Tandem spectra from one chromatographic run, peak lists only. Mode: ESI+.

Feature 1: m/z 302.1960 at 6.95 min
244.7610 -> I=31; 235.0230 -> I=35; 177.0470 -> I=30; 124.0981 -> I=32; 123.0360 -> I=37; 103.1230 -> I=59; 102.0520 -> I=100; 99.0340 -> I=28; 90.9380 -> I=32; 80.9860 -> I=27

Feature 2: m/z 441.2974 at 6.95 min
352.1430 -> I=29; 341.2660 -> I=21; 315.1501 -> I=28; 184.1040 -> I=24; 140.0930 -> I=40; 123.1220 -> I=20; 102.1091 -> I=59; 99.0790 -> I=100; 80.9080 -> I=31; 57.9820 -> I=13

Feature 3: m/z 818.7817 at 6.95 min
488.9020 -> I=15; 478.6790 -> I=17; 420.8880 -> I=23; 410.8810 -> I=64; 352.9500 -> I=48; 342.8700 -> I=29; 274.8900 -> I=15; 226.9301 -> I=100; 216.8920 -> I=96; 90.9011 -> I=15

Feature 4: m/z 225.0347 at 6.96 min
208.9960 -> I=3; 147.0960 -> I=5; 123.1330 -> I=3; 116.9400 -> I=8; 105.0441 -> I=87; 81.0600 -> I=33; 79.0640 -> I=10; 68.9950 -> I=4; 56.9740 -> I=3; 54.9511 -> I=100

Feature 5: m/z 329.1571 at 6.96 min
271.0551 -> I=29; 255.0081 -> I=34; 202.9850 -> I=82; 197.1040 -> I=16; 183.0000 -> I=24; 162.9471 -> I=17; 135.0011 -> I=100; 123.0130 -> I=27; 98.9980 -> I=57; 80.9601 -> I=44

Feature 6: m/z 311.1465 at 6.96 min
242.9160 -> I=25; 239.0040 -> I=100; 230.9090 -> I=16; 225.0170 -> I=49; 221.0860 -> I=83; 174.9940 -> I=48; 135.0491 -> I=19; 123.0421 -> I=9; 90.9741 -> I=18; 73.0151 -> I=19

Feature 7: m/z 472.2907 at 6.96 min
415.0530 -> I=26; 373.1681 -> I=32; 352.9500 -> I=39; 259.0900 -> I=86; 258.2120 -> I=77; 217.0551 -> I=93; 216.1420 -> I=100; 211.0511 -> I=25; 123.0940 -> I=62; 102.1290 -> I=51

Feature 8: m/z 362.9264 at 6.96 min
228.1581 -> I=8; 226.8990 -> I=9; 202.0420 -> I=8; 175.9690 -> I=10; 169.9640 -> I=9; 159.9651 -> I=39; 158.9050 -> I=43; 120.0161 -> I=10; 92.0441 -> I=36; 90.9800 -> I=100

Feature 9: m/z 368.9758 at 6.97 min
327.1281 -> I=22; 299.0110 -> I=100; 281.0681 -> I=21; 232.8880 -> I=26; 174.9711 -> I=14; 166.9780 -> I=86; 148.9550 -> I=85; 104.9871 -> I=28; 96.9370 -> I=18; 91.0430 -> I=18

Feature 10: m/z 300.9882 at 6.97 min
242.8740 -> I=31; 241.9840 -> I=47; 216.0291 -> I=49; 202.0800 -> I=37; 124.1390 -> I=31; 123.1600 -> I=55; 104.9440 -> I=63; 102.0530 -> I=37; 86.1060 -> I=100; 81.0630 -> I=33

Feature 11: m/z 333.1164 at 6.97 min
264.8781 -> I=15; 202.0591 -> I=12; 196.8961 -> I=23; 169.1590 -> I=9; 158.8871 -> I=11; 149.0480 -> I=10; 134.9880 -> I=50; 128.9771 -> I=19; 91.0800 -> I=22; 80.8811 -> I=100

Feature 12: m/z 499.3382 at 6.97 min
392.1470 -> I=26; 298.1230 -> I=20; 285.1400 -> I=23; 216.1990 -> I=36; 203.1060 -> I=13; 202.0611 -> I=20; 198.1780 -> I=18; 184.0931 -> I=14; 123.1240 -> I=37; 102.0800 -> I=100

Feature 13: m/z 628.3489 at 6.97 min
528.2531 -> I=100; 488.2450 -> I=12; 471.1571 -> I=11; 427.2770 -> I=9; 426.9610 -> I=8; 354.0700 -> I=7; 299.1880 -> I=8; 216.9451 -> I=9; 123.1281 -> I=8; 119.0260 -> I=12

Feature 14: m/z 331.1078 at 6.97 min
273.0161 -> I=17; 271.0020 -> I=20; 262.8661 -> I=14; 237.9420 -> I=10; 202.9570 -> I=31; 134.9760 -> I=31; 108.0471 -> I=100; 99.0200 -> I=32; 82.9570 -> I=14; 80.9470 -> I=20

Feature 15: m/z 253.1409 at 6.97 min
221.1290 -> I=100; 212.9641 -> I=52; 197.0970 -> I=98; 184.8710 -> I=65; 134.9581 -> I=80; 123.0240 -> I=92; 99.0250 -> I=77; 85.0451 -> I=51; 80.9921 -> I=69; 56.9781 -> I=60

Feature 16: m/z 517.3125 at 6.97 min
449.3760 -> I=96; 313.1170 -> I=30; 302.1721 -> I=50; 257.1210 -> I=56; 239.0930 -> I=40; 225.0440 -> I=40; 221.0630 -> I=26; 200.0970 -> I=67; 123.0450 -> I=26; 102.0411 -> I=100

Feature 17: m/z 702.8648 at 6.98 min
440.8890 -> I=5; 430.8360 -> I=10; 380.8770 -> I=5; 373.1740 -> I=5; 363.1381 -> I=10; 362.7520 -> I=12; 294.9820 -> I=8; 226.9850 -> I=100; 158.9570 -> I=15; 90.9680 -> I=9

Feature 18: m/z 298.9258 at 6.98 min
281.0431 -> I=43; 240.9660 -> I=42; 230.7930 -> I=13; 163.0190 -> I=36; 135.1320 -> I=13; 123.0380 -> I=10; 104.8951 -> I=100; 90.9940 -> I=16; 83.0191 -> I=11; 80.9490 -> I=51

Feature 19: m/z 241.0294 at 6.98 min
216.0300 -> I=86; 214.0440 -> I=23; 176.0000 -> I=42; 168.0311 -> I=43; 159.9671 -> I=43; 157.8981 -> I=100; 126.1040 -> I=57; 114.0870 -> I=28; 100.9610 -> I=21; 86.0520 -> I=71

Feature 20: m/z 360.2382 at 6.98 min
260.0930 -> I=29; 216.0950 -> I=46; 176.0650 -> I=22; 162.8970 -> I=8; 158.9960 -> I=41; 123.1520 -> I=37; 102.0310 -> I=100; 99.0870 -> I=18; 84.0181 -> I=10; 81.0611 -> I=12

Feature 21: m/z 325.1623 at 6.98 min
307.1070 -> I=51; 266.9940 -> I=65; 265.1080 -> I=53; 256.9580 -> I=65; 206.9760 -> I=75; 193.1091 -> I=59; 189.0201 -> I=100; 91.0541 -> I=53; 82.9440 -> I=46; 80.9740 -> I=74

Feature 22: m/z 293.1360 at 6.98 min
293.1320 -> I=80; 242.9321 -> I=29; 224.9710 -> I=31; 202.0641 -> I=100; 193.1650 -> I=33; 123.1131 -> I=73; 104.9370 -> I=41; 102.1171 -> I=75; 101.0791 -> I=40; 80.9461 -> I=48

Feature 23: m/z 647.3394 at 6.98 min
515.2411 -> I=6; 433.1980 -> I=55; 386.0750 -> I=6; 298.1910 -> I=6; 264.1141 -> I=6; 249.0620 -> I=11; 242.0100 -> I=6; 216.0401 -> I=100; 202.1100 -> I=13; 158.9880 -> I=10

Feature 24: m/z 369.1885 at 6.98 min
327.0991 -> I=19; 300.7660 -> I=8; 298.9470 -> I=100; 281.0240 -> I=20; 233.0240 -> I=13; 225.0360 -> I=8; 166.8810 -> I=73; 148.9561 -> I=91; 105.0020 -> I=13; 91.0510 -> I=12

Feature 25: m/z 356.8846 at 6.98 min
288.9380 -> I=33; 221.0090 -> I=100; 216.2121 -> I=69; 202.0311 -> I=34; 159.0000 -> I=32; 143.0500 -> I=56; 123.1210 -> I=41; 105.0070 -> I=30; 90.9881 -> I=86; 80.9221 -> I=42

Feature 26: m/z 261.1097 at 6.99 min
243.2150 -> I=5; 218.9570 -> I=4; 202.9770 -> I=13; 201.0450 -> I=6; 135.0410 -> I=96; 120.0410 -> I=4; 105.0320 -> I=4; 82.9630 -> I=10; 80.9351 -> I=100; 62.8950 -> I=5

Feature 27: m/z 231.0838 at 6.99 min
212.8410 -> I=13; 203.1110 -> I=15; 174.8991 -> I=13; 171.1520 -> I=14; 163.2120 -> I=16; 162.8930 -> I=30; 105.0590 -> I=98; 80.9500 -> I=75; 64.9230 -> I=100; 62.9110 -> I=17

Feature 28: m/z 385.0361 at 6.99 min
299.0351 -> I=28; 249.0871 -> I=56; 239.0780 -> I=50; 227.0380 -> I=19; 225.0600 -> I=100; 221.0831 -> I=42; 191.0680 -> I=31; 167.0941 -> I=21; 149.0750 -> I=21; 91.0630 -> I=21

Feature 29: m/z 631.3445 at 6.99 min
613.4650 -> I=23; 498.3430 -> I=32; 442.2371 -> I=45; 416.3000 -> I=32; 371.2841 -> I=28; 314.1200 -> I=49; 216.8611 -> I=27; 216.1180 -> I=100; 202.0401 -> I=24; 124.1270 -> I=31

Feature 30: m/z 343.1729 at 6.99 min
217.0720 -> I=13; 202.0410 -> I=22; 158.9310 -> I=12; 148.9570 -> I=11; 143.0870 -> I=18; 123.1210 -> I=23; 105.0181 -> I=11; 102.0250 -> I=10; 90.9891 -> I=47; 80.9280 -> I=100

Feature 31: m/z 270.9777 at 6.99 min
242.8690 -> I=6; 228.9490 -> I=5; 220.9930 -> I=6; 202.9850 -> I=11; 134.9330 -> I=100; 123.1571 -> I=6; 116.9471 -> I=8; 104.9631 -> I=40; 82.9081 -> I=7; 80.9211 -> I=9

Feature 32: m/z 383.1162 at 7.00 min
325.0120 -> I=6; 315.0220 -> I=9; 267.0621 -> I=4; 246.8750 -> I=8; 241.9120 -> I=15; 216.0170 -> I=8; 208.9980 -> I=4; 202.9841 -> I=100; 134.9910 -> I=15; 80.9230 -> I=8

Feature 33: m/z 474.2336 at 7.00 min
474.2401 -> I=87; 333.1550 -> I=4; 270.0121 -> I=6; 260.0870 -> I=81; 216.0600 -> I=100; 176.0970 -> I=11; 159.0920 -> I=15; 134.0101 -> I=4; 123.1271 -> I=33; 81.0900 -> I=6

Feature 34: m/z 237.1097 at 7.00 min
219.1230 -> I=69; 191.1830 -> I=56; 179.1200 -> I=47; 177.0960 -> I=65; 105.0750 -> I=58; 95.0190 -> I=44; 90.9440 -> I=100; 80.9900 -> I=67; 58.9540 -> I=60; 56.9480 -> I=52

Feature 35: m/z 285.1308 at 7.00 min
268.8510 -> I=6; 217.0071 -> I=4; 158.9260 -> I=7; 148.9390 -> I=20; 143.1231 -> I=4; 123.0630 -> I=4; 99.0150 -> I=5; 91.0431 -> I=35; 87.9560 -> I=4; 80.9100 -> I=100

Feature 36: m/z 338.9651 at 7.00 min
270.8960 -> I=33; 242.8380 -> I=24; 203.1080 -> I=77; 185.1780 -> I=18; 173.0600 -> I=21; 134.9530 -> I=100; 105.0321 -> I=27; 90.9390 -> I=38; 82.9270 -> I=17; 80.9840 -> I=23

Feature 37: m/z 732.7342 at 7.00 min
528.7430 -> I=25; 410.7870 -> I=32; 402.8700 -> I=44; 392.7851 -> I=30; 266.7900 -> I=34; 226.8530 -> I=54; 218.8840 -> I=44; 216.9001 -> I=100; 208.9480 -> I=26; 206.9360 -> I=28

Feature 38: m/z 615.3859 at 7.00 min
402.2770 -> I=100; 371.2661 -> I=42; 360.1830 -> I=53; 258.1220 -> I=40; 226.8510 -> I=51; 218.9210 -> I=43; 216.8860 -> I=42; 216.2490 -> I=90; 158.9690 -> I=51; 123.0770 -> I=53

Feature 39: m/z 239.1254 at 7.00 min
221.1280 -> I=100; 162.9721 -> I=14; 133.0940 -> I=15; 123.1180 -> I=15; 105.1271 -> I=20; 91.0250 -> I=73; 89.0280 -> I=35; 73.0270 -> I=46; 56.9210 -> I=13; 44.9150 -> I=39

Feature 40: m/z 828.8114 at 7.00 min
548.8101 -> I=14; 430.8361 -> I=16; 420.8971 -> I=35; 363.0211 -> I=25; 360.6750 -> I=12; 352.9270 -> I=57; 294.8000 -> I=13; 284.9850 -> I=16; 226.9330 -> I=100; 216.9111 -> I=69

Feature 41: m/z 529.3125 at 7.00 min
483.3560 -> I=6; 439.4120 -> I=7; 430.1291 -> I=16; 185.0600 -> I=6; 184.1560 -> I=9; 170.0820 -> I=20; 128.1320 -> I=6; 123.0620 -> I=18; 103.0950 -> I=25; 102.0581 -> I=100

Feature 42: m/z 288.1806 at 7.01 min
219.9770 -> I=11; 161.9700 -> I=40; 156.0640 -> I=22; 147.0860 -> I=35; 144.0250 -> I=11; 100.0090 -> I=19; 83.0260 -> I=21; 80.9590 -> I=13; 73.9941 -> I=100; 72.0141 -> I=14

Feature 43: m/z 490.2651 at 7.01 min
490.2711 -> I=100; 390.3070 -> I=19; 286.0741 -> I=7; 246.1001 -> I=42; 216.8510 -> I=8; 189.0480 -> I=6; 123.0790 -> I=24; 102.0741 -> I=40; 98.9491 -> I=7; 80.9231 -> I=7

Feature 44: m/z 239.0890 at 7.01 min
222.0190 -> I=100; 198.0600 -> I=21; 169.0200 -> I=20; 156.0210 -> I=25; 140.9171 -> I=29; 117.0000 -> I=38; 98.9350 -> I=46; 90.8911 -> I=53; 80.9280 -> I=25; 73.0720 -> I=40

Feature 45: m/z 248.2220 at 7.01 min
230.0140 -> I=7; 203.9660 -> I=9; 159.9240 -> I=10; 119.9920 -> I=8; 106.1470 -> I=100; 88.0640 -> I=14; 84.1091 -> I=5; 69.9210 -> I=5; 69.0320 -> I=4; 56.9070 -> I=10

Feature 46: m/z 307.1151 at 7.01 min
288.9350 -> I=27; 249.0610 -> I=100; 247.0240 -> I=21; 239.0880 -> I=22; 191.0550 -> I=57; 171.0130 -> I=79; 164.0510 -> I=15; 120.9890 -> I=36; 91.0230 -> I=95; 81.0250 -> I=23

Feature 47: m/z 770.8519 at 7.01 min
566.8360 -> I=8; 440.7121 -> I=8; 430.8310 -> I=22; 390.8850 -> I=9; 372.9820 -> I=12; 362.8911 -> I=22; 227.0220 -> I=100; 216.8401 -> I=11; 158.9050 -> I=16; 91.0260 -> I=8

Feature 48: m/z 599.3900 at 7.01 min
499.3441 -> I=32; 385.2990 -> I=61; 302.1920 -> I=18; 298.1630 -> I=100; 216.1360 -> I=95; 184.1250 -> I=93; 166.0890 -> I=13; 123.0561 -> I=19; 102.0950 -> I=41; 84.0240 -> I=18

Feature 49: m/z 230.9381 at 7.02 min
213.1890 -> I=21; 189.0251 -> I=23; 170.9641 -> I=19; 162.9770 -> I=38; 157.0340 -> I=12; 105.0001 -> I=87; 85.0180 -> I=11; 82.9930 -> I=17; 80.9731 -> I=59; 64.9580 -> I=100

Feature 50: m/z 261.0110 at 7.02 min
243.1001 -> I=7; 219.0841 -> I=6; 214.9721 -> I=6; 203.0090 -> I=14; 200.8820 -> I=6; 176.9660 -> I=6; 134.9321 -> I=100; 120.1481 -> I=7; 82.9230 -> I=14; 80.9560 -> I=96

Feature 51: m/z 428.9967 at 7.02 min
359.0201 -> I=90; 292.8080 -> I=49; 248.9980 -> I=39; 240.9330 -> I=100; 225.0260 -> I=37; 172.9440 -> I=42; 104.9400 -> I=94; 99.0061 -> I=87; 90.9840 -> I=49; 80.8991 -> I=43

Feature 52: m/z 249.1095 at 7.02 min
202.0540 -> I=87; 159.0470 -> I=56; 145.0560 -> I=100; 115.0561 -> I=23; 102.1370 -> I=56; 100.9981 -> I=27; 99.0070 -> I=91; 84.0370 -> I=80; 80.9990 -> I=63; 58.0591 -> I=41

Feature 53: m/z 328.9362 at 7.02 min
270.8510 -> I=36; 255.0141 -> I=17; 242.9300 -> I=12; 203.0540 -> I=64; 162.9120 -> I=14; 134.9541 -> I=100; 123.0471 -> I=21; 98.9650 -> I=50; 82.8910 -> I=14; 80.9400 -> I=44

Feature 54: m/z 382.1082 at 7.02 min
364.0710 -> I=32; 324.1040 -> I=20; 322.2620 -> I=26; 314.1631 -> I=22; 246.1000 -> I=24; 241.1750 -> I=100; 164.0320 -> I=78; 133.9370 -> I=27; 123.0311 -> I=25; 120.0201 -> I=49

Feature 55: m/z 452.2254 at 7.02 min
434.2170 -> I=19; 384.1420 -> I=36; 315.9840 -> I=36; 298.2290 -> I=100; 248.2491 -> I=21; 247.8970 -> I=31; 200.0120 -> I=19; 123.0710 -> I=39; 119.9931 -> I=26; 83.9940 -> I=24

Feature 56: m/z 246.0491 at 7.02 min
189.0461 -> I=41; 164.0420 -> I=33; 161.8990 -> I=21; 145.1200 -> I=22; 115.0141 -> I=31; 102.0660 -> I=100; 101.0240 -> I=45; 99.1121 -> I=63; 84.0580 -> I=66; 73.0060 -> I=30

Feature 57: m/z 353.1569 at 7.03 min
295.0020 -> I=3; 284.9400 -> I=3; 226.9160 -> I=7; 216.9390 -> I=17; 158.9740 -> I=43; 148.9480 -> I=9; 122.9770 -> I=4; 104.9860 -> I=3; 90.9461 -> I=100; 80.9790 -> I=97

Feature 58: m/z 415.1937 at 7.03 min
344.9190 -> I=40; 288.9780 -> I=58; 278.9211 -> I=45; 220.9731 -> I=78; 210.9711 -> I=38; 158.8920 -> I=40; 142.9550 -> I=43; 119.0230 -> I=100; 90.9780 -> I=87; 80.9351 -> I=50

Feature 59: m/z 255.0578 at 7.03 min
196.9341 -> I=8; 159.0340 -> I=9; 139.0940 -> I=9; 135.0120 -> I=15; 128.9740 -> I=13; 123.1320 -> I=23; 98.9771 -> I=8; 83.0060 -> I=11; 80.9510 -> I=100; 56.9710 -> I=15

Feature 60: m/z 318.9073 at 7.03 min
261.0651 -> I=11; 258.9831 -> I=11; 203.0350 -> I=88; 191.0081 -> I=26; 182.8811 -> I=12; 134.9700 -> I=100; 98.9750 -> I=18; 90.9750 -> I=12; 82.9260 -> I=14; 80.9211 -> I=71

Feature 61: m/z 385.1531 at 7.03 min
328.9011 -> I=26; 270.9651 -> I=23; 255.1460 -> I=39; 250.9380 -> I=25; 226.9901 -> I=45; 224.9990 -> I=32; 182.9821 -> I=23; 143.0450 -> I=33; 135.0520 -> I=100; 123.1280 -> I=31

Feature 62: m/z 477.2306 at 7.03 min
370.1631 -> I=86; 300.0800 -> I=83; 295.9861 -> I=66; 240.0850 -> I=100; 238.9211 -> I=73; 226.1250 -> I=68; 224.9920 -> I=94; 222.1060 -> I=76; 221.0410 -> I=66; 148.9830 -> I=71

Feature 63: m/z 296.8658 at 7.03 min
282.9731 -> I=18; 229.0260 -> I=28; 226.9600 -> I=100; 225.0480 -> I=37; 170.9480 -> I=16; 161.0100 -> I=47; 90.9420 -> I=56; 80.9690 -> I=44; 73.0310 -> I=22; 54.9431 -> I=15

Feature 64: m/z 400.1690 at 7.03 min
352.2170 -> I=68; 300.1700 -> I=15; 277.0180 -> I=14; 269.1290 -> I=20; 258.9990 -> I=50; 240.9530 -> I=13; 221.1761 -> I=100; 214.9521 -> I=28; 162.0250 -> I=16; 123.0220 -> I=17

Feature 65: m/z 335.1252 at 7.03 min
279.0900 -> I=37; 276.8830 -> I=16; 268.8340 -> I=24; 231.0710 -> I=27; 200.9330 -> I=25; 143.0251 -> I=37; 90.9680 -> I=40; 83.0120 -> I=43; 80.9500 -> I=100; 64.9221 -> I=52

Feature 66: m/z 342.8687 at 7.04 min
216.9400 -> I=10; 206.9301 -> I=6; 202.0790 -> I=14; 158.9030 -> I=10; 149.0140 -> I=7; 144.9850 -> I=5; 143.0921 -> I=10; 102.0591 -> I=5; 90.9731 -> I=46; 80.9290 -> I=100

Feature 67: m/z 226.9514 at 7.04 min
200.0930 -> I=41; 145.0210 -> I=25; 91.9950 -> I=61; 90.8911 -> I=100; 85.0310 -> I=15; 84.0830 -> I=36; 83.0681 -> I=36; 69.0280 -> I=15; 55.9450 -> I=29; 54.9680 -> I=49

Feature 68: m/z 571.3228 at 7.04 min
571.3260 -> I=74; 524.3701 -> I=3; 397.2851 -> I=6; 371.2190 -> I=100; 331.1560 -> I=5; 324.2900 -> I=15; 216.0370 -> I=4; 202.0430 -> I=17; 123.1100 -> I=25; 80.9731 -> I=4

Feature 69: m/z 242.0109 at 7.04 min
215.9530 -> I=72; 213.9820 -> I=23; 175.9840 -> I=38; 168.0930 -> I=36; 159.9490 -> I=46; 157.8990 -> I=100; 126.1510 -> I=53; 114.1340 -> I=18; 101.0310 -> I=22; 86.0960 -> I=74

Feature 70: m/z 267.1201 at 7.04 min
225.0540 -> I=33; 209.0420 -> I=46; 207.0430 -> I=21; 189.0400 -> I=20; 140.9420 -> I=38; 135.0910 -> I=21; 133.0660 -> I=18; 123.0200 -> I=20; 90.9240 -> I=20; 82.9011 -> I=100

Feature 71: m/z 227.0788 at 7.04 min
91.0001 -> I=100; 84.9770 -> I=3; 83.0790 -> I=12; 72.9980 -> I=5; 54.9660 -> I=25

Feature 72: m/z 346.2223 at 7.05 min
278.8980 -> I=29; 247.1160 -> I=62; 246.1051 -> I=31; 223.9950 -> I=61; 124.0950 -> I=27; 123.1380 -> I=26; 103.1140 -> I=42; 102.1251 -> I=100; 90.8781 -> I=36; 80.9420 -> I=39

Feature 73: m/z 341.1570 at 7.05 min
324.9800 -> I=25; 283.0301 -> I=19; 273.0900 -> I=34; 209.0900 -> I=27; 205.0080 -> I=27; 183.0130 -> I=17; 99.0500 -> I=100; 91.0171 -> I=100; 80.9410 -> I=30; 73.0140 -> I=71

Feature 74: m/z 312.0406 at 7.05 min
264.1240 -> I=25; 240.1100 -> I=32; 239.1370 -> I=11; 225.9690 -> I=16; 225.0130 -> I=6; 222.1080 -> I=24; 221.1440 -> I=19; 175.9951 -> I=100; 107.8520 -> I=7; 90.9370 -> I=15

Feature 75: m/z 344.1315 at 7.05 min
220.0710 -> I=5; 216.0540 -> I=7; 203.0011 -> I=100; 163.9910 -> I=11; 149.8970 -> I=7; 144.1050 -> I=25; 123.1330 -> I=17; 102.0321 -> I=6; 86.1190 -> I=11; 80.9240 -> I=12

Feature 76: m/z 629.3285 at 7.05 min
529.2330 -> I=12; 385.1931 -> I=20; 371.2300 -> I=100; 328.2090 -> I=16; 324.2640 -> I=17; 246.1160 -> I=20; 202.0810 -> I=30; 184.1550 -> I=26; 123.1400 -> I=30; 102.0630 -> I=33

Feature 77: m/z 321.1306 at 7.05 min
260.1340 -> I=43; 216.0831 -> I=32; 202.0901 -> I=74; 193.0570 -> I=69; 163.9990 -> I=56; 159.0000 -> I=46; 143.0990 -> I=52; 123.1340 -> I=100; 102.0250 -> I=100; 80.9660 -> I=41

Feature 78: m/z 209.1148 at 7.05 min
193.1111 -> I=58; 153.1470 -> I=37; 151.0500 -> I=26; 149.0290 -> I=37; 135.0420 -> I=25; 125.0530 -> I=19; 107.0620 -> I=17; 82.9301 -> I=100; 80.9280 -> I=97; 56.9640 -> I=52

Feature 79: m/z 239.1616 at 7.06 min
221.0820 -> I=100; 179.0450 -> I=11; 165.0220 -> I=13; 122.9880 -> I=21; 110.9940 -> I=11; 109.0950 -> I=11; 104.9660 -> I=19; 91.0120 -> I=84; 88.9810 -> I=36; 72.9400 -> I=45

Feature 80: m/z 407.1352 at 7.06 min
292.8660 -> I=13; 289.0440 -> I=12; 270.9341 -> I=30; 203.0350 -> I=36; 144.9760 -> I=8; 134.9780 -> I=100; 105.0250 -> I=8; 90.9620 -> I=17; 82.9171 -> I=11; 81.0491 -> I=16

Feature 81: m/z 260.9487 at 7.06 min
243.0540 -> I=6; 218.9971 -> I=7; 203.0050 -> I=14; 201.0280 -> I=7; 149.0030 -> I=6; 134.9760 -> I=100; 119.9610 -> I=6; 105.0101 -> I=5; 82.9560 -> I=13; 80.9240 -> I=96

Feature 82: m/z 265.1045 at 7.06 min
223.0350 -> I=12; 205.0030 -> I=12; 184.1510 -> I=10; 159.0080 -> I=15; 144.9931 -> I=20; 135.0110 -> I=12; 128.9140 -> I=24; 102.0301 -> I=20; 98.9891 -> I=15; 80.9591 -> I=100

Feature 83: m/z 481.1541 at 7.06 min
344.9231 -> I=30; 226.9110 -> I=52; 218.9171 -> I=95; 216.9640 -> I=100; 208.9210 -> I=35; 158.9471 -> I=52; 134.9600 -> I=19; 90.9631 -> I=64; 82.8891 -> I=41; 80.9031 -> I=55

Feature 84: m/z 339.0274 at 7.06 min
270.9710 -> I=33; 203.0190 -> I=74; 185.2130 -> I=31; 172.9910 -> I=20; 158.9790 -> I=18; 135.0921 -> I=100; 105.0441 -> I=28; 90.9311 -> I=31; 82.9621 -> I=18; 80.8680 -> I=18

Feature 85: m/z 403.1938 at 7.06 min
296.1671 -> I=64; 239.0811 -> I=45; 225.9940 -> I=71; 225.0760 -> I=71; 222.1151 -> I=37; 221.0360 -> I=39; 123.0331 -> I=46; 100.0090 -> I=35; 99.0091 -> I=100; 80.9610 -> I=51

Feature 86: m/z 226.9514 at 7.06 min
142.0851 -> I=7; 115.0300 -> I=6; 114.0500 -> I=14; 107.9910 -> I=7; 100.0731 -> I=100; 90.9460 -> I=13; 88.1200 -> I=16; 81.0520 -> I=7; 69.0430 -> I=16; 54.9581 -> I=10

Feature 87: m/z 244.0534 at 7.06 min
226.0360 -> I=30; 163.9910 -> I=25; 159.9241 -> I=33; 144.1371 -> I=100; 104.0861 -> I=37; 102.0070 -> I=41; 87.0141 -> I=41; 84.9621 -> I=82; 83.0620 -> I=66; 55.0170 -> I=53

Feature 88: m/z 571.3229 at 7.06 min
490.2631 -> I=27; 372.1450 -> I=96; 371.3120 -> I=30; 370.9900 -> I=26; 217.1010 -> I=20; 216.1361 -> I=16; 203.1441 -> I=52; 202.0300 -> I=100; 124.0410 -> I=19; 123.1621 -> I=51

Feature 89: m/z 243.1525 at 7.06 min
202.1120 -> I=26; 193.0940 -> I=14; 145.0440 -> I=11; 143.0701 -> I=26; 123.0741 -> I=34; 102.1171 -> I=100; 84.0680 -> I=10; 81.0721 -> I=22; 61.9551 -> I=12; 57.0030 -> I=21

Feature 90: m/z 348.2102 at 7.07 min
290.9350 -> I=10; 289.0450 -> I=13; 231.0811 -> I=15; 228.9830 -> I=18; 185.2070 -> I=100; 184.1140 -> I=82; 147.0961 -> I=20; 144.8780 -> I=11; 82.8911 -> I=18; 80.9540 -> I=12

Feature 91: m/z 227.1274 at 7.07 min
210.1410 -> I=16; 200.0660 -> I=23; 144.9640 -> I=14; 92.0151 -> I=38; 90.9800 -> I=100; 84.0380 -> I=31; 82.9470 -> I=28; 69.0071 -> I=21; 55.9691 -> I=27; 54.9180 -> I=60

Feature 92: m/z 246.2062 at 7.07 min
204.0500 -> I=69; 164.0560 -> I=100; 161.9220 -> I=51; 145.9060 -> I=45; 115.0600 -> I=62; 101.0390 -> I=53; 99.0820 -> I=87; 84.1110 -> I=66; 72.9650 -> I=44; 69.0010 -> I=41

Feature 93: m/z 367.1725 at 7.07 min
248.9950 -> I=11; 243.9510 -> I=100; 240.8900 -> I=7; 225.9921 -> I=52; 190.9360 -> I=9; 162.9411 -> I=9; 105.0441 -> I=22; 91.0070 -> I=10; 84.9591 -> I=14; 80.9250 -> I=11

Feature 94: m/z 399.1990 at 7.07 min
331.0840 -> I=39; 272.9120 -> I=29; 262.9450 -> I=36; 254.0701 -> I=31; 213.0810 -> I=26; 203.0730 -> I=37; 199.1790 -> I=51; 198.8150 -> I=25; 135.0051 -> I=100; 56.9501 -> I=32

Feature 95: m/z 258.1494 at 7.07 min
200.0450 -> I=18; 158.0551 -> I=100; 144.9860 -> I=19; 123.1230 -> I=59; 118.0551 -> I=44; 102.0571 -> I=30; 101.1110 -> I=44; 84.1151 -> I=20; 81.0631 -> I=20; 57.9291 -> I=94

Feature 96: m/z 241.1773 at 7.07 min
222.9420 -> I=14; 196.9980 -> I=6; 142.0220 -> I=9; 105.0301 -> I=100; 100.0700 -> I=9; 91.0240 -> I=26; 83.0290 -> I=6; 81.0070 -> I=6; 56.9160 -> I=7; 55.0001 -> I=6

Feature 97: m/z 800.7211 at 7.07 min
528.7360 -> I=28; 461.0920 -> I=23; 412.7390 -> I=22; 410.8260 -> I=29; 402.9620 -> I=39; 392.7050 -> I=26; 294.9441 -> I=21; 226.9070 -> I=49; 218.8820 -> I=50; 216.9220 -> I=100

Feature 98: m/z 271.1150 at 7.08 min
242.8970 -> I=7; 220.9830 -> I=7; 202.9960 -> I=8; 142.0480 -> I=8; 134.9480 -> I=100; 116.9871 -> I=6; 105.0090 -> I=35; 88.0950 -> I=6; 82.9870 -> I=8; 80.9670 -> I=10

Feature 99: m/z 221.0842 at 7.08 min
209.0300 -> I=19; 205.1140 -> I=41; 177.0280 -> I=10; 148.9890 -> I=100; 121.0250 -> I=10; 93.0640 -> I=19; 91.0000 -> I=31; 81.0090 -> I=9; 75.0050 -> I=13; 72.9861 -> I=35

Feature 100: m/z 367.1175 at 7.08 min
248.9990 -> I=9; 244.0381 -> I=100; 240.9240 -> I=9; 230.9070 -> I=7; 226.0361 -> I=52; 190.9950 -> I=7; 134.9370 -> I=7; 104.9911 -> I=18; 84.8741 -> I=14; 80.9520 -> I=10

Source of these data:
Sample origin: Homo sapiens
MS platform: Orbitrap Eclipse
Method: MS/MS in quadrupole linear ion trap
Material: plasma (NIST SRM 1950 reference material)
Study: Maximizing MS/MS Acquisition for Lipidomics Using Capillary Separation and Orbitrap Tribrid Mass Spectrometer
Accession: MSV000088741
